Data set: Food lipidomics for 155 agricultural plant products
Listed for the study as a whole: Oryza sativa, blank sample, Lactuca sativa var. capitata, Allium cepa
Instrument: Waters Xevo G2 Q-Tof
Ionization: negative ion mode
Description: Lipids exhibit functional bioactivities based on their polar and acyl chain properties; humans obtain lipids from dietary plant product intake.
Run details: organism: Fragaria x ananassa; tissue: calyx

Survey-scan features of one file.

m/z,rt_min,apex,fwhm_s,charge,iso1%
320.716,10.84,3.3e2,4,-,-
219.843,10.85,3.8e2,3,-,-
139.011,10.85,2.4e2,3,-,-
693.434,10.85,1.9e2,4,-,-
299.200,10.86,6.4e2,3,-,-
322.713,10.87,4.2e2,7,-,-
669.453,10.87,2.8e2,3,-,-
109.041,10.88,6.7e2,2,-,-
187.943,10.88,2.2e2,5,-,-
195.810,10.88,1.8e2,3,-,-
136.050,10.88,1.3e2,6,-,-
102.935,10.88,1.0e2,3,-,-
221.841,10.88,2.1e2,2,-,-
144.878,10.89,2.3e2,3,-,-
158.891,10.89,1.0e2,2,-,-
693.442,10.89,2.6e2,4,-,-
106.043,10.89,1.6e2,4,-,-
146.965,10.90,2.5e2,4,-,-
199.807,10.90,2.3e2,4,-,-
286.752,10.90,1.3e2,2,-,-
202.937,10.90,1.0e2,2,-,-
134.034,10.91,1.9e2,2,-,-
162.841,10.92,3.2e2,2,-,-
123.055,10.92,2.2e2,1,-,-
219.840,10.92,2.0e2,1,-,-
319.225,10.92,1.9e2,2,-,-
142.879,10.93,2.8e2,1,-,-
697.478,10.94,3.6e2,2,-,-
144.883,10.94,3.3e2,4,-,-
124.052,10.94,1.8e2,4,-,-
257.821,10.94,1.1e2,2,-,-
221.839,10.94,2.3e2,2,-,-
951.517,10.94,1.5e2,3,-,-
101.933,10.95,1.8e2,3,-,-
669.456,10.95,3.2e2,3,-,-
195.817,10.95,1.5e2,1,-,-
219.845,10.96,4.6e2,3,-,-
120.058,10.96,3.9e2,2,-,-
669.439,10.97,2.0e2,2,-,-
671.462,10.97,1.8e2,3,-,-
